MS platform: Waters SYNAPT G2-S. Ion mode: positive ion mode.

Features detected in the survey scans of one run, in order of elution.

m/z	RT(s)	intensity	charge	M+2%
292.9197	64	1.2e2	-	-
131.9289	64	6.1e2	-	-
383.0758	65	2.5e2	-	-
228.8973	65	2.0e2	-	-
126.9698	65	1.8e2	-	-
130.9656	65	2.1e2	-	-
240.9179	65	1.4e2	-	-
194.9603	65	1.1e2	-	-
212.8397	65	8.2e1	-	-
194.9543	65	1.4e2	-	-
178.1213	66	2.0e2	-	-
327.8461	66	1.1e2	-	-
324.8680	66	1.0e2	-	-
126.9975	66	1.5e2	-	-
233.0270	66	1.5e2	-	-
139.9143	66	1.2e2	-	-
92.9000	66	6.4e1	-	-
156.0409	66	2.0e2	-	-
187.1251	66	1.6e2	-	-
256.8858	66	1.5e2	-	-
413.2634	66	1.1e2	-	-
191.9390	66	9.5e1	-	-
383.0708	67	3.6e2	-	-
360.1012	67	1.4e2	-	-
148.9312	67	1.1e2	-	-
183.9202	67	1.1e2	-	-
183.9642	67	6.6e1	-	-
158.9492	67	2.5e2	-	-
174.1270	67	7.8e1	-	-
136.0611	68	4.5e2	-	-
447.1006	68	1.4e2	-	-
120.9530	68	1.2e2	-	-
347.8441	68	1.1e2	-	-
277.0297	68	2.8e2	-	-
233.0237	68	2.4e2	-	-
158.9603	68	1.8e2	-	-
228.2303	68	1.3e2	-	-
248.8968	68	1.2e2	-	-
247.8859	68	1.1e2	-	-
261.0553	69	4.7e2	-	-
308.0843	69	2.5e2	-	-
382.0778	69	1.9e2	-	-
142.9645	69	1.5e2	-	-
343.3036	69	1.2e2	-	-
338.0903	69	1.2e2	-	-
150.0755	69	2.5e2	-	-
250.8811	69	2.1e2	-	-
177.9558	69	2.0e2	-	-
203.0495	69	1.7e2	-	-
195.9085	69	2.5e2	-	-
123.0543	69	2.2e2	-	-
97.0272	69	1.3e2	-	-
128.9508	70	1.1e2	-	-
392.8119	70	1.1e2	-	-
220.8811	70	1.8e2	-	-
128.9849	70	1.7e2	-	-
142.9753	70	1.3e2	-	-
230.8887	70	1.1e2	-	-
163.1217	70	1.1e2	-	-
346.0439	71	6.1e2	-	-
162.0205	71	6.0e2	-	-
152.9024	71	4.5e2	-	-
346.0335	71	3.0e2	-	-
76.0212	71	2.9e2	-	-
187.1250	71	2.1e2	-	-
110.0082	71	1.2e2	-	-
136.0614	71	1.2e2	-	-
171.1480	72	3.3e2	-	-
252.8241	72	1.2e2	-	-
281.0972	72	1.2e2	-	-
333.2626	72	4.3e2	-	-
194.9355	72	2.4e2	-	-
177.1256	72	1.5e2	-	-
178.1218	72	1.3e2	-	-
133.0638	72	1.1e2	-	-
160.1067	72	1.0e2	-	-
179.9146	72	9.2e1	-	-
152.0696	73	5.2e2	-	-
170.0802	73	3.6e2	-	-
134.0589	73	2.6e2	-	-
270.9472	73	2.1e2	-	-
382.0769	73	1.6e2	-	-
383.0757	73	1.6e2	-	-
114.9556	73	1.4e2	-	-
231.9064	74	1.9e2	-	-
281.8506	74	1.9e2	-	-
256.8866	74	1.5e2	-	-
184.9756	74	1.4e2	-	-
219.0539	74	1.3e2	-	-
234.8600	74	1.9e2	-	-
139.9147	74	9.7e1	-	-
151.8952	74	8.8e1	-	-
426.9894	74	6.6e1	-	-
137.9862	75	2.0e2	-	-
145.9281	75	2.0e2	-	-
248.8936	75	1.3e2	-	-
98.9679	75	6.6e1	-	-
101.9493	76	4.9e2	-	-
84.9593	76	4.2e2	-	-
217.8576	76	2.4e2	-	-
